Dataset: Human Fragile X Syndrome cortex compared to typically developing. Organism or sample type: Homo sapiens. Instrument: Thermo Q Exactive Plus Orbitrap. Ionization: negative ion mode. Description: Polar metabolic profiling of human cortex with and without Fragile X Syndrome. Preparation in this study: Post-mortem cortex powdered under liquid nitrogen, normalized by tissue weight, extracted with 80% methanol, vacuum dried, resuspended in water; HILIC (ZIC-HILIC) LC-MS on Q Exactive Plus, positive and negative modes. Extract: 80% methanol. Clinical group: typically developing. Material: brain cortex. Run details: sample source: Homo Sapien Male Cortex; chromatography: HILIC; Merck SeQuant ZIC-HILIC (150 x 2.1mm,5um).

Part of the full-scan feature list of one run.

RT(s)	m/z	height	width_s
672	254.904	7.6e4	21
672	218.905	7.4e4	19
672	80.964	6.6e4	28
672	176.916	6.2e4	13
672	195.926	5.1e4	13
672	139.969	4.3e4	16
672	544.110	4.2e4	20
672	314.864	1.1e5	12
674	336.859	1.2e5	12
674	191.028	9.0e4	25
674	176.932	5.6e4	23
674	152.917	4.8e4	19
674	236.893	4.6e4	21
675	90.970	1.4e5	74
675	232.883	7.1e4	16
677	133.013	1.5e5	44
677	191.011	7.8e4	20
677	158.934	4.8e4	22
677	288.987	4.2e4	15
678	216.918	1.1e5	28
678	96.976	5.9e4	10
680	107.035	2.8e5	10
680	132.056	1.7e5	10
680	605.074	1.0e5	16
680	157.051	8.2e4	4
680	83.024	8.0e4	15
680	134.035	6.5e4	7
680	163.061	6.3e4	13
680	91.029	6.2e4	9
680	530.094	5.9e4	9
680	121.051	5.7e4	9
680	122.035	5.5e4	7
680	150.055	4.7e4	99
680	136.051	4.6e4	7
680	105.045	4.5e4	9
680	117.055	4.2e4	38
681	235.046	4.3e4	13
681	301.531	4.8e4	15
682	175.024	9.2e4	18
684	148.051	7.1e4	7
684	120.056	5.0e4	13
684	118.040	4.3e4	9
685	432.126	2.5e5	12
685	259.013	2.1e5	15
687	304.079	4.8e4	9
687	312.891	4.7e4	35
688	176.935	6.2e4	42
690	143.107	2.3e5	7
690	216.981	1.8e5	25
690	216.135	9.1e4	20
691	216.928	1.0e5	71
691	89.020	5.5e4	15
691	194.946	5.3e4	52
691	198.917	4.7e4	70
693	234.914	1.1e5	52
694	90.026	2.6e5	22
694	121.040	1.3e5	25
694	989.087	6.1e4	4
694	251.041	4.5e4	17
696	117.018	2.0e5	16
696	285.155	4.1e4	10
697	307.080	6.2e4	41
697	422.088	2.5e5	19
698	174.946	1.9e5	77
698	74.992	1.7e5	28
698	360.971	7.1e4	15
698	252.924	6.9e4	57
700	131.090	1.4e5	10
701	338.989	4.6e5	20
704	404.131	3.4e5	17
706	404.095	5.0e4	16
707	96.976	8.2e4	33
707	187.119	5.7e4	23
709	115.075	2.7e5	44
709	390.116	1.6e5	19
709	118.950	6.7e4	63
710	166.053	2.6e5	145
710	143.107	2.4e5	23
710	159.113	1.1e5	23
710	147.029	1.1e5	20
712	94.992	7.0e4	41
713	131.090	1.8e5	28
713	117.018	1.7e5	12
713	302.052	1.2e5	17
714	85.028	3.2e5	9
714	376.100	7.0e4	21
714	196.928	4.7e4	60
714	304.061	4.3e4	18
716	107.035	1.6e5	7
717	194.939	5.7e4	39
717	130.022	4.8e4	16
719	120.995	1.2e5	18
719	543.952	4.4e4	19
720	85.028	4.1e5	7
720	173.008	2.2e5	18
720	115.002	1.4e5	19
722	521.984	9.2e4	20
723	239.003	8.6e4	18
723	176.941	8.5e4	60
723	579.028	8.5e4	17
